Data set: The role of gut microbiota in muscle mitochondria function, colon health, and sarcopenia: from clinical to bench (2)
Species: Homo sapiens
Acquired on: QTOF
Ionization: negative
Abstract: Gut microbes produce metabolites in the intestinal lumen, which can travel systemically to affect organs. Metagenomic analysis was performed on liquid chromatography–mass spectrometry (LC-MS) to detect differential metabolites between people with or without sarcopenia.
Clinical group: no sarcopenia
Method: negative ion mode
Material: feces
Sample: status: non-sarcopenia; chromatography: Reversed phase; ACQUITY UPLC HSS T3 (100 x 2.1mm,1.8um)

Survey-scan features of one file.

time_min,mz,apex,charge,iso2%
12.53,981.016,2.7e2,-,-
12.54,119.947,4.9e2,-,-
12.54,200.905,4.1e2,-,-
12.55,223.848,7.4e2,-,-
12.55,255.232,3.6e2,-,-
12.55,163.840,3.1e2,-,-
12.56,198.907,9.6e2,-,-
12.56,173.886,3.0e2,-,-
12.57,210.903,3.7e2,-,-
12.58,179.841,7.3e2,-,-
12.58,185.875,2.5e2,-,-
12.59,197.930,3.9e2,-,-
12.59,92.929,3.3e2,-,-
12.60,201.905,3.8e2,-,-
12.60,184.885,3.6e2,-,-
12.60,243.790,2.9e2,-,-
12.61,180.830,3.3e2,-,-
12.62,125.874,7.4e2,-,-
12.63,127.871,5.0e2,-,-
12.63,181.839,3.0e2,-,-
12.64,177.845,7.0e2,-,-
12.64,122.894,4.5e2,-,-
12.64,189.860,3.0e2,-,-
12.64,981.015,2.5e2,-,-
12.65,197.903,1.4e3,-,-
12.65,181.937,4.3e2,-,-
12.65,1036.991,3.6e2,-,-
12.67,514.892,3.2e2,-,-
12.68,983.990,3.8e2,-,-
12.69,196.885,7.2e2,-,-
12.69,250.847,4.2e2,-,-
12.70,238.888,8.2e2,-,-
12.70,218.905,4.4e2,-,-
12.70,200.946,3.6e2,-,-
12.71,179.882,1.0e3,-,-
12.71,150.938,7.4e2,-,-
12.71,336.857,6.5e2,-,-
12.71,374.805,6.0e2,-,-
12.71,271.836,3.4e2,-,-
12.73,243.844,6.9e2,-,-
12.73,218.886,5.0e2,-,-
12.73,115.921,4.9e2,-,-
12.73,78.959,4.4e2,-,-
12.74,178.951,1.2e3,-,-
12.74,196.924,3.7e2,-,-
12.74,212.901,3.5e2,-,-
12.74,195.878,2.8e2,-,-
12.74,268.953,2.7e2,-,-
12.74,488.738,4.4e2,-,-
12.74,346.814,4.4e2,-,-
12.74,87.926,4.1e2,-,-
12.74,255.231,2.5e2,-,-
12.75,450.789,4.2e2,-,-
12.75,259.839,4.0e2,-,-
12.75,265.918,3.5e2,-,-
12.75,272.828,3.5e2,-,-
12.75,294.892,3.4e2,-,-
12.75,209.903,2.9e2,-,-
12.76,472.771,3.5e2,-,-
12.77,367.788,5.5e2,-,-
12.77,257.924,4.0e2,-,-
12.77,249.837,3.3e2,-,-
12.77,260.873,3.3e2,-,-
12.78,152.918,5.6e2,-,-
12.78,332.838,3.0e2,-,-
12.79,81.954,1.4e3,-,-
12.79,151.887,1.4e3,-,-
12.79,314.875,6.8e2,-,-
12.79,368.790,6.3e2,-,-
12.79,178.963,6.1e2,-,-
12.79,183.877,5.1e2,-,-
12.79,245.843,4.9e2,-,-
12.80,1036.991,3.0e2,-,-
12.81,352.823,1.0e3,-,-
12.82,384.761,5.2e2,-,-
12.82,195.877,3.2e2,-,-
12.82,196.810,3.2e2,-,-
12.82,203.857,2.8e2,-,-
12.83,270.829,8.8e2,-,-
12.83,503.702,4.9e2,-,-
12.83,406.743,2.8e2,-,-
12.84,95.952,2.9e2,-,-
12.85,180.831,5.0e2,-,-
12.85,80.957,3.0e2,-,-
12.86,167.882,1.6e3,-,-
12.86,332.836,3.4e2,-,-
12.87,389.769,5.9e2,-,-
12.87,390.772,3.9e2,-,-
12.88,405.828,3.3e2,-,-
12.89,287.831,5.1e2,-,-
12.90,245.863,5.1e2,-,-
12.90,113.989,3.2e2,-,-
12.91,329.842,5.2e2,-,-
12.91,249.841,3.5e2,-,-
12.93,189.957,2.8e2,-,-
12.94,226.824,3.6e2,-,-
12.97,255.232,3.3e2,-,-
12.98,178.963,5.3e2,-,-
12.98,200.945,3.3e2,-,-
12.98,273.827,2.7e2,-,-
